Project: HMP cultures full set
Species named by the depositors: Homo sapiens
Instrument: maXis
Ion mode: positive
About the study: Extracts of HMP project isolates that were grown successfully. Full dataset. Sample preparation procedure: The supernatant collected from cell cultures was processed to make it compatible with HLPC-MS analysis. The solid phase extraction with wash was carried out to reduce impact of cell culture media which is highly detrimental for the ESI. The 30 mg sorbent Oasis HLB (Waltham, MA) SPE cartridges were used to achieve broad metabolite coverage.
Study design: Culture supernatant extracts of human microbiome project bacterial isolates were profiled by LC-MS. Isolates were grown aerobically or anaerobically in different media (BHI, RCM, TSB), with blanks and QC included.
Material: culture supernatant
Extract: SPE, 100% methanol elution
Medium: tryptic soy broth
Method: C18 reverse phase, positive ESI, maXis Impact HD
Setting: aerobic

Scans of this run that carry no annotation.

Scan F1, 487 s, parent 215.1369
{"mz": [84.0816, 98.0887, 110.9165, 115.0822, 116.9656, 128.0549, 131.9244, 154.9981, 158.0119, 162.0770, 162.9853, 168.0794, 170.0923, 171.1364, 171.9952, 172.1114, 173.0427, 178.9646, 187.1117, 190.0844, 211.0450, 215.1357],
 "h": [55, 66, 62, 62, 66, 62, 80, 90, 66, 114, 73, 76, 114, 104, 83, 62, 111, 76, 131, 62, 173, 999]}

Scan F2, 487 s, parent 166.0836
{"mz": [84.9522, 102.9622, 103.0454, 104.0497, 107.0438, 120.0756, 120.9755, 121.0815, 123.0401, 123.0731, 124.0746, 125.9821, 131.0424, 139.1084, 142.9638, 147.0376, 148.0595, 149.0537, 150.9819, 162.0023, 163.0067],
 "h": [96, 81, 81, 66, 56, 999, 114, 46, 73, 43, 56, 104, 96, 94, 53, 78, 73, 63, 66, 73, 53]}

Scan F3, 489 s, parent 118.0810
{"mz": [92.9426, 94.9315, 98.9414, 108.0141, 110.9490, 112.9311, 118.0805],
 "h": [28, 20, 18, 29, 19, 21, 999]}

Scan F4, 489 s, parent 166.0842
{"mz": [84.9513, 90.8721, 102.9647, 107.0306, 108.0614, 118.0265, 120.0763, 123.9583, 124.0831, 125.0703, 131.0437, 138.9899, 139.1191, 142.0260, 142.9637, 143.9874, 147.0389, 148.0705, 148.1117, 149.0558, 161.9849, 162.0035],
 "h": [217, 74, 53, 42, 46, 65, 999, 34, 133, 46, 95, 57, 109, 42, 50, 61, 38, 42, 78, 44, 59, 128]}

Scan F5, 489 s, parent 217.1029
{"mz": [103.0130, 116.9679, 130.0457, 133.9220, 134.8755, 134.9528, 139.0319, 144.0735, 151.9352, 153.9317, 157.1046, 169.9465, 175.0405, 177.1149, 187.9931, 191.1150, 191.9732, 194.0563, 208.9636, 217.1015],
 "h": [166, 74, 78, 115, 97, 97, 74, 106, 184, 124, 115, 203, 134, 120, 92, 134, 83, 124, 92, 999]}

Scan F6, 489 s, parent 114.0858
{"mz": [74.9296, 90.9400, 98.9990, 99.9957, 100.9373, 100.9980, 101.9135, 102.0059, 103.0020, 108.0042, 108.9544, 114.0865],
 "h": [79, 198, 73, 87, 71, 155, 51, 243, 90, 73, 169, 999]}

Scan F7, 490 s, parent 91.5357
{"mz": [79.0096, 88.0167, 89.0321],
 "h": [94, 999, 108]}

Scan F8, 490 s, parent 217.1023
{"mz": [84.0376, 86.0848, 87.0898, 115.0723, 134.9734, 151.9356, 156.0738, 169.1300, 169.9413, 171.9449, 182.1189, 188.1258, 192.9627, 193.0404, 193.1213, 195.1028, 210.9249, 215.0269, 215.2586, 217.1035],
 "h": [80, 104, 100, 80, 136, 189, 92, 96, 289, 56, 124, 96, 245, 92, 132, 92, 64, 88, 104, 999]}

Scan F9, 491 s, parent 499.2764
{"mz": [84.0416, 133.0572, 137.0085, 155.0145, 171.0110, 172.0083, 172.0275, 173.0063, 179.0979, 223.1149, 238.2202, 239.1130, 240.1162, 283.1651, 355.9583, 391.3045, 435.3663, 436.5343, 475.4011, 476.3999, 477.4030, 499.2798],
 "h": [81, 86, 113, 257, 888, 194, 156, 77, 72, 203, 63, 135, 106, 92, 92, 198, 79, 72, 706, 230, 210, 999]}

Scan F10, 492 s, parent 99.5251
{"mz": [83.0786, 86.9936, 87.9961, 88.0177, 96.0019, 97.0032, 97.0242],
 "h": [113, 262, 202, 375, 999, 482, 172]}

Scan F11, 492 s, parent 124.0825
{"mz": [78.9896, 94.0230, 102.0307, 108.9484, 115.9421, 116.9666, 119.0390, 124.0831],
 "h": [38, 52, 69, 60, 48, 43, 64, 999]}

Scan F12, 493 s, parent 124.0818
{"mz": [84.0457, 84.9532, 85.0093, 124.0819],
 "h": [61, 67, 32, 999]}

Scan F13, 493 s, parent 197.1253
{"mz": [85.0576, 110.0650, 113.0629, 115.0525, 124.9992, 135.0542, 137.0661, 149.9655, 154.0522, 169.1266, 174.0561, 178.9945, 180.0882, 181.1135, 190.9891, 192.9716, 194.0180, 197.1268],
 "h": [69, 32, 55, 85, 66, 50, 71, 53, 55, 135, 69, 61, 82, 63, 79, 53, 32, 999]}

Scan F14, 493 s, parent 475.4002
{"mz": [137.0037, 139.0197, 153.0003, 155.0141, 156.0202, 171.0107, 172.0114, 176.0931, 187.1047, 189.0225, 223.1169, 224.1187, 239.1080, 240.1156, 244.0945, 253.0320, 365.1652, 391.3059, 392.3073, 393.3086, 407.2945, 475.4013],
 "h": [153, 83, 71, 423, 36, 814, 116, 34, 37, 46, 388, 70, 336, 43, 76, 42, 38, 312, 166, 42, 38, 999]}

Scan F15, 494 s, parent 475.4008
{"mz": [121.0068, 134.0983, 137.0043, 138.0049, 155.0152, 156.0164, 157.0143, 171.0104, 172.0109, 187.1066, 189.0222, 223.1167, 224.1154, 230.1572, 239.1116, 262.0979, 263.1072, 391.3058, 392.3087, 431.3273, 473.3112, 475.4012],
 "h": [59, 50, 71, 39, 232, 51, 41, 744, 40, 64, 118, 264, 114, 40, 222, 70, 45, 263, 109, 51, 42, 999]}

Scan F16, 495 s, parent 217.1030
{"mz": [81.0244, 119.9449, 139.9983, 149.0078, 153.9329, 170.9414, 171.9387, 171.9777, 175.0236, 193.0391, 199.1176, 201.0885, 205.2469, 217.1053],
 "h": [108, 50, 81, 135, 85, 67, 54, 140, 135, 130, 153, 126, 81, 999]}

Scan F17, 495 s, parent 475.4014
{"mz": [121.0078, 137.0035, 139.0179, 152.9986, 155.0144, 156.9950, 171.0104, 172.0136, 187.1019, 189.0215, 223.1165, 224.1220, 239.1123, 241.1097, 391.3062, 392.3075, 393.3160, 407.2968, 409.3104, 473.3574, 473.3879, 475.4013],
 "h": [47, 45, 29, 72, 175, 25, 392, 46, 29, 39, 258, 41, 101, 40, 135, 40, 35, 27, 26, 29, 27, 999]}

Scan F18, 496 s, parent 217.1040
{"mz": [112.1115, 120.0724, 151.9460, 153.9360, 171.9501, 187.1153, 187.9940, 188.1118, 192.9558, 193.0357, 194.0474, 207.0469, 210.9114, 217.1054],
 "h": [44, 76, 122, 76, 52, 44, 87, 68, 63, 63, 68, 63, 57, 999]}

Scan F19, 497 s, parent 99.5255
{"mz": [86.9942, 87.9958, 88.0173, 90.9324, 96.0057, 97.0040, 97.9978],
 "h": [119, 139, 82, 86, 279, 999, 213]}

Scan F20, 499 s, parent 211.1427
{"mz": [86.0865, 95.0636, 95.0887, 98.0558, 99.0741, 113.0271, 123.0732, 124.1112, 129.0380, 132.0395, 136.0677, 154.0665, 155.0611, 183.1471, 188.9464, 191.0327, 195.1229, 211.1413],
 "h": [49, 76, 86, 66, 61, 78, 78, 49, 69, 47, 49, 132, 51, 54, 51, 34, 56, 999]}

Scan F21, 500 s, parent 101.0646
{"mz": [83.0794, 84.0784, 86.0168, 88.0146, 89.0179, 93.9410, 97.0237, 98.0037, 99.0021, 101.0651],
 "h": [73, 192, 160, 406, 137, 110, 999, 447, 82, 611]}

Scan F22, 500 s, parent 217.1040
{"mz": [82.0583, 99.0767, 111.1238, 135.9211, 152.0146, 162.0040, 169.9843, 176.8565, 184.9527, 188.1102, 189.1003, 189.1294, 195.0130, 198.1890, 199.0300, 217.1012],
 "h": [143, 134, 63, 81, 54, 90, 107, 76, 103, 76, 81, 99, 76, 94, 116, 999]}

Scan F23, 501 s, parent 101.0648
{"mz": [82.0095, 83.0839, 84.0692, 88.0167, 88.0702, 88.9959, 90.0375, 97.0243, 98.0022, 98.9998, 101.0648],
 "h": [119, 156, 95, 999, 70, 132, 107, 230, 407, 78, 987]}

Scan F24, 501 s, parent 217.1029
{"mz": [102.9421, 112.1056, 130.9208, 133.9316, 134.0522, 145.0749, 153.0853, 175.0640, 176.9374, 177.1172, 182.1252, 187.1181, 188.1230, 193.9662, 200.0515, 217.1015],
 "h": [114, 95, 104, 80, 95, 137, 76, 90, 118, 104, 137, 109, 99, 118, 114, 999]}

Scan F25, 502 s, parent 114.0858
{"mz": [90.9398, 92.9413, 93.9504, 96.0701, 99.0001, 100.0014, 100.9388, 101.0001, 101.9966, 108.0029, 111.0086, 114.0869],
 "h": [119, 49, 30, 68, 149, 65, 98, 73, 71, 109, 79, 999]}

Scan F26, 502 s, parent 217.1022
{"mz": [133.9246, 136.0979, 151.9401, 153.9310, 169.9456, 170.9788, 171.9436, 188.1170, 198.0440, 205.0081, 210.9855, 217.0997],
 "h": [87, 114, 63, 79, 283, 75, 47, 134, 83, 87, 71, 999]}

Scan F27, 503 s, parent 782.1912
{"mz": [167.0529, 223.0622, 225.0444, 226.0419, 227.0380, 268.9879, 285.0087, 286.0127, 287.0119, 299.0615, 300.0634, 301.0622, 356.0696, 357.0720, 358.0683, 359.0321, 361.0187, 371.1002, 373.0950, 374.0986, 447.1234, 782.1878],
 "h": [79, 78, 216, 100, 167, 69, 161, 107, 73, 284, 199, 158, 134, 188, 76, 75, 73, 138, 137, 114, 83, 999]}

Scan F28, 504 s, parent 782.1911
{"mz": [167.0489, 223.0636, 225.0437, 226.0422, 227.0417, 283.0325, 285.0131, 287.0072, 299.0631, 300.0635, 301.0598, 302.0612, 355.0693, 357.0678, 359.0302, 360.0310, 371.1006, 372.1026, 373.1014, 374.1007, 447.1189, 782.1907],
 "h": [54, 75, 178, 89, 110, 58, 99, 75, 194, 98, 180, 72, 66, 112, 77, 64, 121, 93, 188, 75, 62, 999]}

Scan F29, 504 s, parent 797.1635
{"mz": [132.1039, 164.9229, 176.0475, 190.9026, 235.0548, 248.9779, 312.8497, 334.2020, 341.0219, 399.3135, 421.8716, 543.3681, 548.9575, 552.7068, 569.2767, 730.2563, 757.5763, 775.9536, 793.5383, 794.5286, 795.5057, 797.1631],
 "h": [56, 71, 85, 44, 46, 50, 44, 62, 77, 48, 46, 56, 46, 50, 52, 71, 46, 64, 85, 50, 89, 999]}

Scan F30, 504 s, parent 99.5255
{"mz": [83.0756, 86.9967, 87.9962, 88.0167, 96.0028, 97.0039],
 "h": [161, 44, 104, 87, 64, 999]}

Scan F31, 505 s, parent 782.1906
{"mz": [167.0520, 223.0648, 225.0434, 226.0443, 227.0383, 285.0103, 287.0087, 299.0653, 300.0638, 301.0586, 355.0717, 356.0743, 357.0674, 360.0308, 361.0261, 371.1021, 372.0994, 373.1024, 374.0958, 431.0909, 447.1169, 782.1901],
 "h": [149, 135, 304, 144, 132, 169, 160, 260, 172, 144, 247, 105, 130, 100, 116, 182, 148, 143, 133, 133, 100, 999]}

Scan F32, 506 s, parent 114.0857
{"mz": [99.0011, 99.0602, 102.0019, 103.0032, 108.0051, 109.0065, 111.0105, 114.0860],
 "h": [101, 58, 87, 70, 151, 98, 64, 999]}

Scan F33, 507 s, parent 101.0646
{"mz": [76.9275, 88.0171, 88.9992, 93.8862, 97.0223, 98.0037, 101.0654],
 "h": [78, 999, 124, 127, 918, 141, 942]}

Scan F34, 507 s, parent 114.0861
{"mz": [90.9312, 90.9444, 91.9437, 91.9918, 99.0007, 102.0111, 104.9440, 108.0036, 110.9538, 112.0062, 114.0856],
 "h": [59, 75, 46, 78, 246, 102, 64, 319, 72, 54, 999]}

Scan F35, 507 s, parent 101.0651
{"mz": [74.9294, 84.0340, 87.9996, 88.0170, 97.0209, 98.0033, 101.0654],
 "h": [54, 70, 75, 533, 661, 281, 999]}

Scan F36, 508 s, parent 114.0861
{"mz": [74.9218, 82.0456, 90.9391, 92.9426, 98.9979, 108.0040, 108.9532, 109.0059, 114.0861],
 "h": [55, 85, 61, 39, 99, 179, 61, 110, 999]}

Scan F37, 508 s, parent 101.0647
{"mz": [79.0093, 83.0815, 88.0163, 97.0211, 98.0052, 101.0642],
 "h": [217, 108, 507, 921, 279, 999]}

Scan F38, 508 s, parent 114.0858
{"mz": [74.9305, 90.9389, 90.9865, 99.0054, 99.9988, 100.9374, 101.9976, 108.0052, 108.9514, 109.0042, 111.0094, 114.0855],
 "h": [53, 28, 71, 69, 50, 58, 60, 166, 41, 66, 39, 999]}

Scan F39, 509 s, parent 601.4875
{"mz": [151.0215, 182.9951, 194.9973, 197.0102, 198.9899, 213.0020, 214.0016, 214.9806, 216.9996, 229.0010, 229.9989, 231.0100, 232.9973, 247.0084, 248.9863, 267.0825, 268.0913, 281.0975, 559.3545, 560.3564, 579.4146, 601.4916],
 "h": [75, 76, 72, 296, 168, 188, 55, 218, 69, 225, 98, 112, 129, 202, 51, 51, 59, 69, 71, 51, 54, 999]}

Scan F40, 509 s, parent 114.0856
{"mz": [79.0470, 90.9428, 94.0378, 98.9976, 101.0280, 108.0038, 114.0868],
 "h": [55, 52, 75, 91, 86, 205, 999]}

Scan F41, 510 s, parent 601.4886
{"mz": [169.0210, 182.9896, 194.9871, 196.9774, 197.0081, 198.9893, 200.9995, 210.9900, 213.0037, 213.9717, 215.9886, 216.9810, 228.9998, 231.0175, 232.9906, 247.0135, 249.0095, 283.0847, 297.0973, 531.3566, 587.4752, 601.4865],
 "h": [85, 114, 121, 74, 305, 247, 106, 117, 267, 72, 99, 112, 339, 186, 139, 206, 97, 74, 101, 87, 76, 999]}

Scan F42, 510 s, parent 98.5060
{"mz": [86.9961, 87.9949, 96.0037],
 "h": [327, 271, 999]}

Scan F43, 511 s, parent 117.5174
{"mz": [92.9389, 94.9360, 100.0983, 107.0163],
 "h": [479, 999, 420, 759]}

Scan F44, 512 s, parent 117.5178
{"mz": [94.9350, 111.9570],
 "h": [999, 456]}

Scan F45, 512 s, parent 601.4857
{"mz": [131.0418, 182.9892, 194.9925, 197.0098, 198.9893, 199.0132, 212.9716, 213.0025, 214.9825, 217.0001, 218.0011, 228.9986, 230.9890, 231.0147, 232.9935, 247.0110, 248.0104, 248.9881, 250.0737, 297.1022, 411.3568, 601.4862],
 "h": [49, 58, 178, 173, 160, 61, 49, 229, 164, 115, 70, 263, 49, 75, 206, 212, 124, 70, 63, 46, 96, 999]}

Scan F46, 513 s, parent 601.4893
{"mz": [197.0137, 198.9891, 213.0051, 214.0049, 214.9837, 215.0188, 216.9987, 217.9910, 229.0024, 230.0021, 231.0188, 232.9960, 247.0108, 248.0218, 281.0961, 317.1737, 372.2347, 576.9394, 577.3692, 580.9918, 599.4930, 601.4854],
 "h": [64, 185, 388, 55, 223, 67, 47, 47, 260, 71, 91, 232, 229, 52, 51, 57, 51, 52, 47, 50, 55, 999]}

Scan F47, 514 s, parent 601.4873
{"mz": [194.9977, 197.0077, 198.9881, 200.0100, 210.9901, 213.0015, 214.0012, 214.9827, 214.9959, 217.0017, 229.0004, 230.0025, 230.9635, 231.0099, 232.9948, 233.9923, 247.0071, 248.0118, 267.0925, 533.3818, 559.3475, 601.4883],
 "h": [56, 308, 95, 69, 67, 241, 47, 90, 94, 138, 242, 121, 54, 55, 176, 54, 188, 86, 56, 52, 67, 999]}

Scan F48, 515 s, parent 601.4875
{"mz": [146.1001, 180.9769, 182.9944, 196.9737, 197.0099, 198.9879, 210.9897, 213.0045, 214.9825, 216.9982, 228.9971, 229.1441, 230.9910, 231.0152, 232.9930, 247.0070, 248.9849, 317.1762, 356.7430, 568.3110, 599.4911, 601.4880],
 "h": [67, 69, 95, 89, 254, 126, 108, 536, 193, 132, 258, 69, 106, 217, 162, 532, 122, 69, 95, 77, 79, 999]}

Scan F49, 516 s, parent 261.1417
{"mz": [74.9281, 83.0418, 84.0330, 86.0898, 90.9647, 130.0456, 131.0721, 131.1237, 144.1180, 147.0738, 148.0478, 148.0651, 149.0562, 164.9767, 189.0656, 210.9189, 214.1046, 227.9050, 242.0850, 243.0827, 247.0490, 254.8772],
 "h": [174, 116, 161, 999, 142, 135, 187, 232, 174, 238, 245, 135, 193, 122, 77, 155, 174, 90, 148, 142, 129, 245]}

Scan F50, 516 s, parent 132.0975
{"mz": [86.0892, 87.0925, 97.0032, 98.0021, 106.0090, 107.0075, 109.0106, 112.0113, 115.9579, 120.0208, 121.0206, 121.9607, 132.0976],
 "h": [999, 49, 24, 22, 25, 13, 10, 11, 10, 17, 11, 14, 431]}

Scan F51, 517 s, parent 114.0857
{"mz": [79.0500, 89.9439, 89.9943, 96.0555, 99.0017, 102.0232, 102.9371, 108.0051, 109.0004, 112.0070, 114.0858],
 "h": [65, 78, 109, 81, 143, 105, 140, 478, 102, 105, 999]}

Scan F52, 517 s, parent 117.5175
{"mz": [76.9239, 92.9418, 112.9475, 115.9601],
 "h": [583, 874, 999, 958]}

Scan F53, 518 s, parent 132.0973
{"mz": [86.0892, 87.9978, 97.0040, 106.0096, 109.0104, 111.0168, 120.0224, 121.9628, 132.0970],
 "h": [999, 11, 33, 46, 14, 15, 13, 11, 378]}

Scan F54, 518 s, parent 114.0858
{"mz": [74.9298, 90.9397, 98.9994, 99.9985, 100.0993, 100.9338, 101.0015, 108.0071, 108.9515, 109.0000, 110.9705, 114.0851],
 "h": [111, 71, 175, 256, 119, 52, 134, 668, 71, 104, 74, 999]}

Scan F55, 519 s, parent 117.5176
{"mz": [74.9284, 94.9326, 97.0002, 101.0558, 104.0045, 104.9288, 112.9416],
 "h": [643, 749, 749, 535, 999, 607, 892]}

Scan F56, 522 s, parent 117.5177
{"mz": [76.9194, 91.0456, 100.1049, 112.9422],
 "h": [750, 500, 964, 999]}

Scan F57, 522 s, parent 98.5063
{"mz": [86.9973, 88.0107, 96.0043, 97.0037],
 "h": [341, 276, 309, 999]}

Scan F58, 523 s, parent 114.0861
{"mz": [90.9364, 98.9985, 99.9926, 108.9513, 109.0067, 110.0072, 114.0846],
 "h": [72, 203, 100, 69, 89, 100, 999]}

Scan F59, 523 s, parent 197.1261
{"mz": [100.0716, 106.9783, 123.0474, 124.9943, 130.9759, 138.0594, 139.0650, 141.0845, 150.0490, 150.1087, 153.0689, 163.0184, 169.1290, 176.0153, 179.1791, 190.9612, 193.0090, 197.1254],
 "h": [121, 99, 88, 168, 91, 84, 102, 70, 59, 106, 59, 77, 201, 139, 59, 106, 110, 999]}

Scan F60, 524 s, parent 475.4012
{"mz": [121.0057, 137.0057, 139.0161, 152.9995, 153.9977, 155.0154, 156.0124, 171.0113, 172.0105, 173.0101, 189.0262, 221.0977, 223.1175, 224.1197, 239.1111, 240.1093, 241.1129, 391.3083, 392.3042, 407.3096, 473.3548, 475.3997],
 "h": [83, 124, 48, 147, 39, 273, 29, 999, 101, 73, 43, 51, 201, 68, 184, 37, 24, 254, 77, 26, 33, 965]}

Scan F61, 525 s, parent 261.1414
{"mz": [84.0397, 86.0887, 87.0913, 114.9474, 126.0094, 134.0935, 144.0889, 145.0954, 147.0747, 148.0704, 148.9589, 171.1119, 175.8902, 189.1097, 198.9805, 231.8985, 238.9155, 240.0606, 240.9367, 245.0738, 254.8884, 256.8963],
 "h": [77, 999, 162, 95, 112, 130, 112, 108, 360, 180, 95, 112, 99, 90, 117, 90, 117, 198, 77, 67, 103, 103]}

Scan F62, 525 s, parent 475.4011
{"mz": [75.0180, 137.0039, 139.0274, 153.0007, 153.9985, 155.0149, 156.0187, 156.9940, 171.0118, 172.0120, 173.0103, 173.0288, 189.0251, 223.1174, 224.1199, 225.1223, 239.1116, 240.1148, 241.1225, 391.3054, 392.3063, 475.4007],
 "h": [36, 76, 32, 126, 30, 209, 42, 44, 608, 133, 58, 36, 58, 291, 76, 34, 202, 47, 32, 187, 49, 999]}

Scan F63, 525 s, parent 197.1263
{"mz": [80.0508, 85.0714, 100.0715, 105.0677, 113.0668, 123.1095, 124.1046, 126.0669, 138.0517, 152.0948, 154.9499, 156.0646, 163.1429, 169.1276, 178.9909, 197.1261],
 "h": [67, 74, 84, 108, 142, 37, 81, 88, 74, 40, 91, 54, 88, 111, 67, 999]}
